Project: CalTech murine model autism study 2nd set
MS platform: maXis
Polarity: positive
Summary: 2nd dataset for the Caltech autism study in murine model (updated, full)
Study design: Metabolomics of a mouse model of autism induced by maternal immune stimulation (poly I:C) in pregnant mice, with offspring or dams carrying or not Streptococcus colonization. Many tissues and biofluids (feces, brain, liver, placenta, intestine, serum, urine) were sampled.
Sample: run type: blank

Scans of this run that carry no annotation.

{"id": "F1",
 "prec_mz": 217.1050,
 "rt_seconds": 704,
 "peak_list": [[217.1046,100],[210.9183,15],[194.9465,9],[192.9671,12],[192.8742,11],[183.1162,15],[153.9374,7],[151.9403,64],[147.0625,10],[135.9263,9],[135.9052,7],[133.9284,35],[93.1229,6],[80.9471,8]]}

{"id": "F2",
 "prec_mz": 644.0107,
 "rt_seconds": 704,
 "peak_list": [[644.0087,100],[641.4111,19],[640.9089,26],[640.4256,35],[618.4210,21],[391.3088,18],[317.0126,15],[233.1786,17],[226.1100,14],[171.0139,17],[157.1155,25],[139.1133,19],[137.0091,14],[133.9770,17]]}

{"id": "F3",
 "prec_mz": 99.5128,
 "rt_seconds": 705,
 "peak_list": [[97.0293,17],[97.0084,100],[88.0050,17],[87.0106,12],[86.0162,10]]}

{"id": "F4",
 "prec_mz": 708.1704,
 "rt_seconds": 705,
 "peak_list": [[708.1756,100],[706.4769,13],[579.9753,10],[447.1222,11],[446.1182,9],[432.0858,21],[375.1056,9],[361.0356,8],[357.0630,10],[355.0735,14],[300.0624,8],[299.0637,12],[297.0829,12],[184.0755,16]]}

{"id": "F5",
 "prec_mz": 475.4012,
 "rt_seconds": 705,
 "peak_list": [[475.3975,100],[473.2963,46],[473.2651,32],[454.7899,25],[433.2990,55],[417.7455,20],[239.1131,72],[225.1467,23],[171.0115,75],[155.0183,27],[152.9995,36],[136.9821,23],[107.9686,26],[95.0831,23]]}

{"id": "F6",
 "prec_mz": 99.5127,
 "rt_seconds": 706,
 "peak_list": [[97.0250,20],[97.0097,100],[96.9502,28],[89.0016,13],[78.9688,8]]}

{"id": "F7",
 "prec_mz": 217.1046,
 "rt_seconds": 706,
 "peak_list": [[217.1075,100],[192.9673,12],[183.0142,5],[179.1321,10],[178.0039,6],[176.9504,7],[174.9399,6],[153.9435,7],[151.9421,5],[150.9762,6],[145.0126,7],[139.9922,7],[135.9261,9],[133.9306,16]]}

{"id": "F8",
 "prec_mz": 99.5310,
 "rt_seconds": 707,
 "peak_list": [[97.0285,21],[97.0098,100],[89.9381,14],[88.0028,24],[87.0040,18]]}

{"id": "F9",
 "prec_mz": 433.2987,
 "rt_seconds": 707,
 "peak_list": [[433.2999,100],[339.2202,14],[281.1013,12],[247.0093,10],[230.9804,10],[229.0005,36],[216.9939,10],[214.9855,24],[213.0043,25],[198.9923,26],[197.0121,45],[196.9699,9],[180.9800,11],[178.9975,9]]}

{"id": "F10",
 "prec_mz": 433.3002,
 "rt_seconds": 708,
 "peak_list": [[433.2987,100],[283.0915,11],[267.0924,19],[247.0138,31],[233.0036,13],[228.9995,24],[215.9850,8],[214.9908,9],[213.0068,40],[199.0029,14],[198.0148,9],[197.0127,39],[194.9957,10],[182.9966,10]]}

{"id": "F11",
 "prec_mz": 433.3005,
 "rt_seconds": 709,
 "peak_list": [[433.2976,100],[339.2215,8],[281.1075,9],[267.0883,17],[232.9929,9],[230.0010,9],[229.0007,33],[215.0236,10],[214.9829,17],[213.0057,11],[198.9940,12],[197.0093,24],[194.9976,14],[179.0021,9]]}

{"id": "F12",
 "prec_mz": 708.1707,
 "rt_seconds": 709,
 "peak_list": [[708.1680,100],[706.5582,8],[706.4443,10],[705.2054,8],[448.1262,11],[371.1041,15],[357.0712,11],[349.2619,8],[224.0660,12],[189.1337,11],[184.0760,13],[175.1322,10],[117.0898,12],[87.0439,41]]}
